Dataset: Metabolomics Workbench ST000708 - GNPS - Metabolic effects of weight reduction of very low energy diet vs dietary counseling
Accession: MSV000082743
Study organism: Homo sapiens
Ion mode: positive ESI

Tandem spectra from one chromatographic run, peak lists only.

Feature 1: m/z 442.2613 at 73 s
# m/z (Th), Height %
397.204, 100
263.119, 24
207.095, 7
187.120, 9
135.079, 10
119.090, 14
88.116, 6

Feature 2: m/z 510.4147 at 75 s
# m/z (Th), Height %
510.418, 12
493.425, 12
493.406, 13
493.388, 100
475.395, 19
475.374, 80
457.361, 50
447.383, 11
439.364, 26
283.174, 12

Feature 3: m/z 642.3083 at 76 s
# m/z (Th), Height %
642.307, 100
582.288, 32
526.266, 7
526.243, 2
523.212, 4
479.186, 4
463.203, 2
343.193, 12
296.056, 2
104.109, 3

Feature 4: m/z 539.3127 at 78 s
# m/z (Th), Height %
539.313, 100
521.413, 5
509.784, 7
502.334, 11
502.262, 4
499.207, 4
455.193, 7
337.280, 4
319.193, 3
104.109, 8

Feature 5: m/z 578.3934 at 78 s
# m/z (Th), Height %
578.393, 14
520.341, 100
502.329, 6
184.073, 11

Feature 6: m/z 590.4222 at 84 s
# m/z (Th), Height %
590.428, 100
573.401, 25
555.431, 2
531.246, 4
447.255, 3
291.229, 7
277.215, 2
247.206, 3
177.113, 2
133.087, 4

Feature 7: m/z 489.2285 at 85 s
# m/z (Th), Height %
489.223, 100
472.272, 9
298.138, 20
249.107, 9
119.048, 6
105.074, 12
59.076, 7
59.069, 10
59.061, 38

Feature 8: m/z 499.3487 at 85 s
# m/z (Th), Height %
499.350, 100
497.763, 2
496.339, 2
482.318, 2
187.083, 7
186.077, 16
185.076, 16
184.086, 3
184.073, 21
86.098, 2

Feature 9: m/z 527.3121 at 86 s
# m/z (Th), Height %
527.314, 100
525.638, 4
510.325, 4
510.298, 10
499.260, 7
468.283, 12
219.175, 10
184.072, 12
104.109, 5
59.065, 10

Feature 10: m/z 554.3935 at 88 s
# m/z (Th), Height %
554.391, 12
496.341, 100
478.330, 6
184.073, 25

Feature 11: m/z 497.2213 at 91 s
# m/z (Th), Height %
479.334, 46
314.279, 6
185.077, 33
184.074, 100
125.000, 8
105.111, 5
104.108, 18
86.098, 4

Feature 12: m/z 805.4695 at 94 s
# m/z (Th), Height %
805.471, 100
775.481, 58
774.471, 58
519.312, 24
518.354, 24
518.322, 92
518.298, 14
478.323, 18
459.258, 31
459.238, 38

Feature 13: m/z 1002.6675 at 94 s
# m/z (Th), Height %
1002.655, 100
999.451, 2
992.679, 3
991.668, 28
534.296, 2
518.324, 4
510.353, 2
496.337, 7

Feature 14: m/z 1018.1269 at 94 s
# m/z (Th), Height %
1018.134, 100
1013.659, 2
985.515, 2
523.350, 1
522.357, 2
518.325, 1
510.367, 1
497.339, 2
496.337, 8
184.073, 3

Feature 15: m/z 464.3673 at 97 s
# m/z (Th), Height %
464.374, 75
447.347, 100
447.116, 8
429.336, 39
411.327, 43
401.339, 17
223.169, 96
205.158, 26
187.148, 15
163.149, 20

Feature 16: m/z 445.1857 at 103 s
# m/z (Th), Height %
445.188, 100
389.137, 4
389.125, 19
335.201, 4
335.174, 4
333.067, 6
279.112, 5
271.205, 5
223.054, 16
205.040, 4

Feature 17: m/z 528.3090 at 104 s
# m/z (Th), Height %
528.316, 64
504.353, 7
469.292, 100
425.269, 12
387.285, 10
339.287, 9
161.018, 5
104.109, 13

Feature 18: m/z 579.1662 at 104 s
# m/z (Th), Height %
579.171, 100
549.156, 42
519.278, 4
496.345, 3
433.157, 2
355.215, 2
335.175, 8
279.113, 6
223.053, 6
117.011, 10

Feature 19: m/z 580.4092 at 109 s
# m/z (Th), Height %
580.407, 16
522.356, 100
504.347, 5
184.074, 10

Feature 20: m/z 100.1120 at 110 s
# m/z (Th), Height %
100.114, 86
83.088, 79
58.069, 5
55.057, 100

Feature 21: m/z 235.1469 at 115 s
# m/z (Th), Height %
235.147, 62
220.149, 17
220.127, 100
219.111, 18
205.126, 6
205.102, 50
190.071, 15
179.106, 66
113.948, 6
57.071, 21

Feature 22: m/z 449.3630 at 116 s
# m/z (Th), Height %
449.358, 100
432.320, 3
431.373, 10
431.347, 19
414.338, 13
413.360, 23
413.330, 42
403.362, 41
389.333, 39
261.238, 3

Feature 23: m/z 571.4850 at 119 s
# m/z (Th), Height %
554.434, 28
512.278, 7
372.233, 100
371.229, 88
283.174, 5
178.115, 5
177.113, 19
134.090, 10
133.087, 30
89.061, 15

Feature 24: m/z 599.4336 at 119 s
# m/z (Th), Height %
581.436, 14
526.290, 22
512.365, 35
510.356, 25
470.215, 6
319.196, 100
219.171, 18
184.072, 16
163.112, 11
104.106, 7

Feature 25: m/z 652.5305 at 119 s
# m/z (Th), Height %
652.540, 63
644.331, 15
622.819, 10
548.298, 100
510.360, 32
489.234, 27
473.261, 13
184.071, 14
163.106, 8
59.063, 9

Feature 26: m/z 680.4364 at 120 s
# m/z (Th), Height %
680.445, 100
663.448, 4
663.432, 7
620.346, 4
620.322, 5
620.301, 4
551.340, 6
540.322, 67
514.214, 6
184.072, 5

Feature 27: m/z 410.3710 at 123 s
# m/z (Th), Height %
410.371, 100
393.274, 3
375.261, 13
375.245, 8
369.209, 10
262.985, 9
230.193, 6
149.028, 5
121.100, 3
59.064, 28

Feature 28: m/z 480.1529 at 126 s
# m/z (Th), Height %
463.130, 38
445.118, 11
371.103, 40
355.068, 30
297.084, 36
281.052, 100
267.001, 13
223.063, 61
207.033, 41
149.046, 10

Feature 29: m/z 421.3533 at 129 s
# m/z (Th), Height %
421.359, 100
404.295, 17
403.324, 12
361.059, 32
317.057, 11
300.987, 7
256.998, 30
239.149, 44
177.115, 22
133.089, 23

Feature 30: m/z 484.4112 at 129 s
# m/z (Th), Height %
484.413, 100
467.378, 21
467.123, 28
431.360, 13
375.103, 19
285.184, 18
284.174, 16
283.172, 15
283.050, 16
133.089, 12

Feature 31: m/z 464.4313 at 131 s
# m/z (Th), Height %
464.428, 67
447.357, 20
446.300, 68
429.336, 14
411.327, 15
372.109, 9
310.307, 64
292.299, 100
223.058, 17
88.113, 42

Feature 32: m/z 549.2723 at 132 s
# m/z (Th), Height %
532.278, 100
489.217, 11
412.184, 5
398.203, 9
377.092, 13
264.132, 5
263.129, 7
133.065, 6
120.089, 11
119.086, 26

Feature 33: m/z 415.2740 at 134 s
# m/z (Th), Height %
355.215, 17
295.194, 100

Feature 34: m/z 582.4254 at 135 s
# m/z (Th), Height %
582.423, 11
524.370, 100
506.360, 4
184.073, 16

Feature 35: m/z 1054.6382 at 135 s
# m/z (Th), Height %
1054.636, 18
524.370, 100

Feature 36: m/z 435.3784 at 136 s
# m/z (Th), Height %
399.334, 100
377.206, 37
377.184, 19
352.205, 27
352.177, 36
229.001, 22
183.044, 26
165.033, 18
67.057, 16
59.064, 35

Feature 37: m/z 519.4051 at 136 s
# m/z (Th), Height %
519.406, 100
502.409, 11
501.406, 10
483.369, 3
460.279, 16
459.288, 10
405.315, 6
331.308, 3
296.172, 3
239.164, 6

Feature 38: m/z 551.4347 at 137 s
# m/z (Th), Height %
551.442, 93
542.326, 6
534.315, 9
534.287, 46
521.278, 9
507.370, 21
506.364, 14
295.195, 100
184.074, 25
119.086, 13

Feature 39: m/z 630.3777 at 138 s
# m/z (Th), Height %
630.380, 100
613.491, 4
548.354, 4
531.270, 18
417.258, 10
416.265, 4
415.260, 7
397.208, 4
119.086, 4
100.114, 5

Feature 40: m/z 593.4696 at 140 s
# m/z (Th), Height %
576.468, 40
575.473, 100
563.322, 23
561.818, 19
558.469, 71
557.474, 28
540.453, 18
522.453, 23
487.274, 17
280.234, 18

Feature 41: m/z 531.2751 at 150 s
# m/z (Th), Height %
531.270, 100
472.313, 6
411.186, 8
397.201, 14
279.125, 2
277.109, 2
237.167, 4
235.151, 10
133.067, 12
119.085, 48

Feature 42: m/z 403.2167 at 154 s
# m/z (Th), Height %
403.213, 100
385.304, 9
343.198, 9
321.211, 2
236.938, 4

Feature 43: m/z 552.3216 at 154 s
# m/z (Th), Height %
535.299, 50
534.398, 100
534.375, 12
360.215, 21
185.071, 29
184.076, 88
88.114, 70

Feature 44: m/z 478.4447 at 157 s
# m/z (Th), Height %
478.448, 100
461.293, 17
418.197, 3
418.183, 6
418.149, 3
88.114, 62

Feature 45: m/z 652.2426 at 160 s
# m/z (Th), Height %
635.329, 13
635.287, 100
579.226, 16
184.076, 7

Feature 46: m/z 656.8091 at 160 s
# m/z (Th), Height %
656.809, 23
654.331, 17
640.313, 39
639.311, 71
637.302, 100
584.248, 8
583.250, 26
582.247, 7
581.241, 40
525.180, 10

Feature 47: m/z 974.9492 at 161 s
# m/z (Th), Height %
974.954, 50
659.285, 83
655.343, 7
654.332, 14
640.307, 4
639.309, 8
638.308, 16
637.301, 100
581.239, 17

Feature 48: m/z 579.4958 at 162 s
# m/z (Th), Height %
579.498, 100
561.492, 25
561.466, 12
561.344, 8
543.479, 10
525.451, 11
519.262, 5
419.350, 5
309.217, 6
307.267, 4

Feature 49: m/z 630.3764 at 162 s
# m/z (Th), Height %
630.376, 100
531.274, 49
529.579, 3
411.180, 2
397.203, 7
307.111, 2
263.127, 5
119.085, 11
100.113, 8

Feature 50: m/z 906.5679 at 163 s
# m/z (Th), Height %
906.576, 100
637.305, 26
581.259, 3
581.242, 5
270.279, 68

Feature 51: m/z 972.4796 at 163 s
# m/z (Th), Height %
972.479, 18
654.331, 27
638.309, 11
637.304, 100
581.241, 18

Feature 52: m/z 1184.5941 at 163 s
# m/z (Th), Height %
1184.592, 60
637.305, 16
548.300, 7
531.273, 100
397.200, 5

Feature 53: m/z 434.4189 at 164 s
# m/z (Th), Height %
434.417, 79
417.365, 36
399.327, 27
88.113, 100

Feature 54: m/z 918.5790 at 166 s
# m/z (Th), Height %
918.579, 86
858.401, 4
637.307, 100
581.247, 28
531.282, 7
282.277, 5

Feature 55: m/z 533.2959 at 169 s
# m/z (Th), Height %
413.188, 17
399.209, 18
398.203, 12
264.130, 10
263.128, 7
134.068, 12
133.064, 20
121.092, 10
120.089, 56
119.086, 100

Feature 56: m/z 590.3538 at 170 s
# m/z (Th), Height %
555.435, 4
531.273, 100
411.189, 8
397.197, 11
307.117, 7
263.124, 11
119.085, 21
60.065, 9
59.063, 86

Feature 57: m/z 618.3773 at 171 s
# m/z (Th), Height %
618.377, 100
531.274, 5
88.113, 46

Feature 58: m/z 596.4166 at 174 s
# m/z (Th), Height %
596.414, 100
579.519, 8
579.488, 21
561.481, 69
543.483, 20
543.369, 19
525.471, 10
406.383, 15
403.357, 72
137.059, 18

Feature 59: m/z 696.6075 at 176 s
# m/z (Th), Height %
696.608, 100
636.511, 8
636.459, 45
635.465, 5
635.450, 5
581.533, 7
356.205, 2
355.221, 3
317.266, 8
100.111, 21

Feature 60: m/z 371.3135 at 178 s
# m/z (Th), Height %
355.071, 100
281.051, 14
266.999, 69
265.023, 9
250.967, 10
129.056, 8
73.047, 12
